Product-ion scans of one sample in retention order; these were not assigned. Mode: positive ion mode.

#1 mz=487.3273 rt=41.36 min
over 20%: m/z 375.2032,431.2646
up to 20%: m/z 319.1407,394.4349

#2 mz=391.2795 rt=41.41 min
over 20%: m/z 113.0524,148.9469,261.1906,279.0994
up to 20%: m/z 166.9585,251.0398,277.8899,333.3146,373.3494

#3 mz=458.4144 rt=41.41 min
over 20%: m/z 174.1465,325.3060,458.4143
up to 20%: m/z 98.0954,116.1054,156.1362,440.4041

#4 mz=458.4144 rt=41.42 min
over 20%: m/z 325.2796
up to 20%: m/z 156.1613,174.1304,326.2618,440.4121,441.3287

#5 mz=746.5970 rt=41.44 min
over 20%: m/z 183.9975,364.2328,605.5398
up to 20%: m/z 184.8651,291.1963,339.2582,383.2091,430.1470,464.4116,465.4065,482.3882,547.6113,561.6306,563.8345,606.3462,623.5579,645.2893,648.3698,652.5978,661.1351,685.4421,686.5389,688.5294,703.3665,710.5912,728.4595,729.4513,737.5660

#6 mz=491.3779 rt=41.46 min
over 20%: m/z 393.1369,431.1739,433.3413,455.3355,473.3639,474.3322,482.7918
up to 20%: m/z 163.1068,165.0895,205.0824,221.0922,243.0317,246.1923,270.3116,345.0425,385.2728,391.3053,398.2100,401.7704,403.3913,417.2867,434.1639,453.7820,456.4263,459.2321,463.4155,475.2062,489.3989

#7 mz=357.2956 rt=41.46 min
over 20%: m/z 115.0375,227.9220,267.9639,287.0027,316.8536,326.8495
up to 20%: m/z 95.0842,120.0802,148.1674,191.0672,209.9103,235.8275,237.9174,258.8028,265.9358,266.9965,268.9913,270.9687,276.8119,279.9535,285.0059,286.0071,286.8065,288.0025,296.2912,298.8431,317.8561,341.0368

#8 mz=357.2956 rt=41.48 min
over 20%: m/z 114.9727,245.0726,339.1421
up to 20%: m/z 113.1376,132.9513,149.1455,197.0761,201.1516,213.1461,227.1407,239.2989,241.1013,246.1439,268.0618,269.0404,270.0307,283.1747,286.9913,297.2130,298.0628,299.2596,301.2308,315.1849,321.2103,327.2266,329.2940,340.0868,341.0366

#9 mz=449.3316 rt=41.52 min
over 20%: m/z 109.0752,139.9846,181.0311,337.0198,358.8952,360.8910,393.0826,409.7811,430.9623
up to 20%: m/z 201.8524,219.2509,310.3242,412.7070

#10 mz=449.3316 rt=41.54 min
over 20%: m/z 393.1040,431.4005
up to 20%: m/z 109.1292,190.1399,215.2303,239.1589,243.0951,289.3354,294.2080,305.0430,309.1847,326.2517,333.2804,348.8059,354.1955,361.3255,364.3053,377.2104,389.3008,390.3984,391.4082,394.0499,403.3604,413.1853,421.3018,432.3446,433.0330,440.6766

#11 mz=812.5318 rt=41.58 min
over 20%: m/z 207.8674,605.6233,627.5679,714.5898,725.4845,753.5638,756.2491,794.7203,795.7291
up to 20%: m/z 183.9544,454.3134,530.4023,550.6809,559.2359,593.5101,594.3862,606.2299,645.5934,689.5183,734.7744,738.4540,752.4091,754.5991,768.5416,769.4976,776.7323,777.6066,794.0443

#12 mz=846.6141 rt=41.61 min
over 20%: m/z 661.7628,759.5721,787.6477,828.7662,829.5883
up to 20%: m/z 314.1321,427.8170,460.3073,483.2217,506.2021,507.7596,508.4885,605.7089,662.4592,663.5701,705.4727,729.5872,731.6388,745.8052,748.6326,764.0939,773.6162,786.4983,788.7555,794.5709,801.6791,803.9974,815.9612

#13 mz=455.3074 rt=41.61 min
over 20%: m/z 315.1520,455.3053
up to 20%: m/z 94.0113,105.1090,109.0891,128.9520,169.9265,171.0032,189.0126,193.0110,296.3601,329.1676,341.2283,344.7693,445.8069

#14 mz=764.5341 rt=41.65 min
over 20%: m/z 183.9615,577.6110,579.6047,623.5887,679.1758,705.4768,719.7253,729.3271,746.5405,747.4052
up to 20%: m/z 185.0922,409.3072,435.3855,461.1624,481.2648,490.6858,496.1980,578.5405,643.4649,666.5496,683.2717,697.4868,704.5212,721.4983,730.3516,735.2207,755.2119,756.4161

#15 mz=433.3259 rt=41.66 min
over 20%: m/z 98.9830,208.9503,210.9471
up to 20%: m/z 100.9864,149.0213,212.9436,320.9142,322.9115,377.0888

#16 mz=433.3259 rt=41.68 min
over 20%: m/z 320.8703,322.8761
up to 20%: m/z 85.1219,99.0681,127.0665,141.1174,208.8755,210.9012,212.8757,275.1449,289.0961,293.2135,307.1460,318.9151,321.8923,323.9467,375.0007,377.1599,397.0321,415.2840,416.2800

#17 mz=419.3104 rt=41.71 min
over 20%: m/z 127.0382,275.0620,293.1165
up to 20%: m/z 71.0738,141.0999,148.9495,261.1544,279.1954,289.1674,307.1994,359.0891,363.4020,401.1829,402.1418

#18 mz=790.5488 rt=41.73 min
over 20%: m/z 184.0718,435.1637,463.3355,605.5552,772.8132
up to 20%: m/z 185.1211,325.3499,412.1979,448.4361,464.2037,481.2144,504.3073,508.6659,514.3742,525.0898,529.2787,536.5295,591.3469,593.2827,628.6435,649.7716,657.4727,667.4924,728.6317,731.5055,734.4124,747.4204,756.6538

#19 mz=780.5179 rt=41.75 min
over 20%: m/z 146.9797,184.0706,597.4764,721.4672
up to 20%: m/z 103.9559,181.1998,185.0752,186.0761,242.9132,253.9367,260.7519,275.1720,321.3052,339.9852,409.1796,451.9155,460.3904,504.9979,562.2441,575.4968,688.9730,696.0108,720.3856

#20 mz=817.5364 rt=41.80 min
over 20%: m/z 184.0097,185.1749,380.2170,427.2055,433.3446,505.3329,576.3847,595.1992,627.5591,688.6128,732.1073,743.7009,744.6771,757.4011,758.5223,761.4363,799.5020,801.7061
up to 20%: m/z 453.3703,635.1190,680.1650,732.7993,745.6288,774.3641,781.9464,790.1234,795.2144,808.3302

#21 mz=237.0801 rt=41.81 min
over 20%: m/z 116.9666,195.0333
up to 20%: m/z 118.9822,134.9768,152.9871,227.9220,237.0806

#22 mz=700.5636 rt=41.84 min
over 20%: m/z 682.6082
up to 20%: m/z 184.0115,362.1847,364.2070,369.1149,371.1870,380.1360,413.3560,456.2726,483.5485,497.5475,501.2432,520.5389,538.5854,540.3669,560.2798,614.4084,615.4463,641.3768,642.2390,642.9441,656.3640,657.4933,665.4213,666.7841,673.0949,683.5939,688.8508

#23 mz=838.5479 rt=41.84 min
over 20%: m/z 184.0705,207.9954,402.1609,620.3182
up to 20%: m/z 106.8581,112.8411,120.9641,121.8388,126.0412,136.8907,146.9806,198.9868,271.2417,278.7498,314.2860,337.2785,631.5582,653.5432,655.6127,758.5817,782.4242

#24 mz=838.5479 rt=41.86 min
over 20%: m/z 602.4629,620.4242,653.6657,655.5220,740.6611,751.6501,753.1057,756.6760,758.6809,779.6521,782.5581,820.6417
up to 20%: m/z 263.1785,402.1216,587.5255,588.4120,591.5780,597.4286,604.3407,631.7164,727.3998,735.5925,778.5242,780.4313,794.5862,807.5681,810.6265,816.3013

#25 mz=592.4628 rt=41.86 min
over 20%: m/z 104.1057,184.0707
up to 20%: m/z 124.9981,592.4610

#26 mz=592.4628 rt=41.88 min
over 20%: m/z 532.5037,574.4826,575.4173
up to 20%: m/z 353.2768,408.3678,428.3509,449.3815,473.3491,504.4838,505.4219,506.3410,507.3465,515.4017,530.4006,531.2606,533.4774,534.3707,535.2806,536.3254,547.4938,548.5052,550.4210,556.3073,557.5226,560.4278,561.9854,583.8365,584.4852

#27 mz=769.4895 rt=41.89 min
over 20%: m/z 120.9645,184.0706,311.2538,339.2844,431.2106,459.2415
up to 20%: m/z 95.0845,97.0997,98.8778,109.0997,121.0995,135.1149,146.9800,185.0739,195.0002,265.2486,333.2351,361.2658,370.4279,413.2048,465.2274,496.9325,564.5354,710.5097

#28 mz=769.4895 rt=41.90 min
over 20%: m/z 431.2232,459.2609
up to 20%: m/z 184.0403,311.2488,333.3038,339.3516,361.2969,413.2331,432.0276,441.3918,457.2989,460.3474,483.3478,671.6029,709.6068,710.5936,751.5697

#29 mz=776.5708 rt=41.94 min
over 20%: m/z 183.9977
up to 20%: m/z 184.9390,512.4260,591.6299,717.6393,733.6736,758.6039,759.5869,776.5598

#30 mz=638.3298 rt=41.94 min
over 20%: m/z 526.1749,582.2369
up to 20%: m/z 95.0894,133.0842,138.9219,145.9457,184.0709,283.2584,311.2900,337.0172,338.0221,351.3564,362.8583,393.0794,394.0843,397.6618,428.3057,442.3176,442.3513,470.1149,484.7565,505.9228,525.1741,554.5198,581.2344

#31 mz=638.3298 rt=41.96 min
over 20%: m/z 582.2869,621.5026
up to 20%: m/z 283.3244,303.3635,311.3307,432.2188,494.0912,525.1513,526.3559,553.0194,554.0405,575.2666,578.2800,580.4305,581.3317,583.1577,584.4473,592.4558,605.9667,606.6328,607.9243,608.8409,620.4014,622.1150,629.8585

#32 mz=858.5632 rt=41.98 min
over 20%: m/z 183.9839,503.2599,673.6263,738.6953,771.5798,773.1400,773.7456,798.3815,799.5194,802.4491,840.4581,841.3772
up to 20%: m/z 184.9831,372.2474,449.1192,496.5480,510.1274,534.4928,562.3110,573.9486,590.5192,675.6852,778.5854,784.6012,797.3920,801.0653,808.6967,831.6138

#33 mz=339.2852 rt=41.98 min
over 20%: m/z 95.0844,97.1000,109.0998,121.0996,339.2851
up to 20%: m/z 93.0687,97.0636,107.0842,111.0793,111.1155,123.1153,125.0945,135.1151,137.1308,139.1100,149.1305,151.1454,153.1250,163.1458,165.1616,167.1403,177.1613,181.1558,191.1763,247.2386,265.2493,304.3048,322.3150

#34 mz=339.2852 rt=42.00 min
over 20%: m/z 135.0845,247.2218,265.2814,267.2385,279.2092,304.3588,321.2037,322.3893
up to 20%: m/z 95.1234,107.0689,109.1235,123.0594,125.1369,137.1245,149.1312,163.1457,177.1803,185.1292,198.1999,209.1377,210.1577,251.2461,254.2391,268.2190,281.1485,283.1897,303.3180,311.3676

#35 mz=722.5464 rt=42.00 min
over 20%: m/z 184.0706,722.5432
up to 20%: m/z 124.9981,133.0842,185.0741,186.0747,203.0498,247.2016,476.1743,504.1668,542.4844,560.4922

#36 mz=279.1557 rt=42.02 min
over 20%: m/z 149.0212,223.0488,261.2170
up to 20%: m/z 95.0847,109.1000,123.1151,125.0590,179.0317,243.2079

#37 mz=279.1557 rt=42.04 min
over 20%: m/z 205.0905,261.2529
up to 20%: m/z 95.0965,149.0663,151.1707,156.1960,159.1897,166.9981,175.1641,179.0842,181.1343,189.2146,191.2054,195.1627,199.1238,203.8302,219.0748,221.1748,223.1246,233.1233,234.0447,235.2572,237.0350,243.2292,246.9185,251.1841,262.0894

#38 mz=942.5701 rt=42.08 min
over 20%: m/z 406.2840,424.0856,614.1373,660.6971,682.6274,740.6986,742.6110,769.5186,779.2908,780.7075,784.6777,794.6136,796.3931,802.6899,821.7900,854.3707,855.6074,857.4281,882.8029,920.8915,924.7075,925.6561
up to 20%: m/z 310.2523,645.3330,674.4760,677.4645,858.7920,861.2491

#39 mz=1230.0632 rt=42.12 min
over 20%: m/z 575.0531,647.1294,675.0756,988.8513,1010.7402,1145.5737,1168.8510,1184.1005
up to 20%: m/z 384.9509,463.3342,547.0539,827.5656,903.5326,974.5905,1052.7893,1059.4777,1089.8097,1151.4679,1187.6696,1194.5538,1206.1667,1212.4065,1216.4861

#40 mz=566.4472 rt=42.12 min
over 20%: m/z 104.1057,184.0707,566.4467
up to 20%: m/z 124.9982

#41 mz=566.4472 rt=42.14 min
over 20%: m/z 372.1314,510.2413,548.2849,549.3190
up to 20%: m/z 280.1021,282.9670,293.2229,295.1014,306.3284,336.2216,363.2208,371.0090,410.4698,451.3946,481.1404,488.4003,489.3311,505.3912,506.3908,507.4341,508.3356,509.0823,525.1235,530.6390,531.4003,539.6887,545.3109,557.6716

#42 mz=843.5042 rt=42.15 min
over 20%: m/z 120.9646,339.2847,385.2684,407.2501
up to 20%: m/z 91.0532,93.0688,95.0844,97.0999,105.0684,107.0841,109.0998,117.0681,119.0840,121.0997,123.1152,131.0837,133.0995,135.1152,145.0992,176.9892,184.0708,195.0001,265.2486,283.0150,361.2648,425.2612,459.2411,505.2242

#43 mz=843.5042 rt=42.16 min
over 20%: m/z 459.2168,505.2404
up to 20%: m/z 339.4111,361.3339,407.3017,487.3639,507.3122,825.5353

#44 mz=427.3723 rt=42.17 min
over 20%: m/z 101.0585,111.0426,129.0529
up to 20%: m/z 91.0473,93.9666,129.1334,135.0813,137.1060,147.0629,165.0884,166.9588,203.1038,269.2054,324.3177,353.1945,402.8538,422.9133

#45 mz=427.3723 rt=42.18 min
over 20%: m/z 269.1354,287.1638
up to 20%: m/z 111.0573,128.9926,141.1334,179.0088,251.2434,283.2398,287.9579,353.2244,367.1287,368.1209,369.1631,409.3079,410.3309

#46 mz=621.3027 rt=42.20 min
over 20%: m/z 433.1483,509.1781,621.3017
up to 20%: m/z 121.0995,147.1149,159.0782,189.1610,193.0385,197.1297,213.1608,215.1400,223.0487,231.0750,239.0436,241.0594,241.1916,243.1713,244.9940,271.2020,279.1108,295.1053,297.1210,321.0242,335.1728,377.0871,397.0545,453.1167,565.2401

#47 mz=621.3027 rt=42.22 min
over 20%: m/z 509.1762,565.2875
up to 20%: m/z 159.0262,215.1024,223.0836,239.0804,241.1739,243.1976,271.1767,279.0208,295.1734,335.1763,377.1129,433.1513,453.1263,566.3622,603.2795

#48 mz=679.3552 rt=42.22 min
over 20%: m/z 184.0706
up to 20%: m/z 106.0189,111.8918,133.0845,185.0738,186.0767,247.1698,291.2298,293.9284,331.9790,395.3101,424.9724,486.5371

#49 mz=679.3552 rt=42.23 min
over 20%: m/z 184.0102,661.5865,662.4299
up to 20%: m/z 182.1064,184.9683,285.0827,291.2849,318.2356,325.1914,337.1356,435.3848,482.4166,483.2659,504.3762,505.2891,509.2945,561.2285,581.5743,584.7321,593.6608,597.6610,603.4927,608.7590,616.4910,621.0524,644.2060,646.1926,647.5038

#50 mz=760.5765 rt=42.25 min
over 20%: m/z 184.0059,619.5552,742.6147
up to 20%: m/z 184.9152,281.0724,282.9834,337.2191,339.3359,431.1392,496.4356,503.2404,504.2795,505.1216,522.4094,547.2619,575.6086,601.4973,606.6993,700.4475,702.5745,743.5187

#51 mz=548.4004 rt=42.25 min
over 20%: m/z 376.3885,394.3986,530.3891,548.3985
up to 20%: m/z 95.0842,98.9830,109.0996,142.0243,155.0082,198.0492,474.3636

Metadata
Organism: Homo sapiens
Mass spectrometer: LTQ Orbitrap Velos
Study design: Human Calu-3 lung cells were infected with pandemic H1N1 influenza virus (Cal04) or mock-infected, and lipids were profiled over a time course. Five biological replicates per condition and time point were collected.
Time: 0 h
Method: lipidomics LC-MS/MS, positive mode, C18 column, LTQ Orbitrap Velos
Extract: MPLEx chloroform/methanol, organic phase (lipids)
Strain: Calu-3
Treatment: pandemic H1N1 influenza virus (Cal04)
Material: cultured lung cells, lipid extract
Title: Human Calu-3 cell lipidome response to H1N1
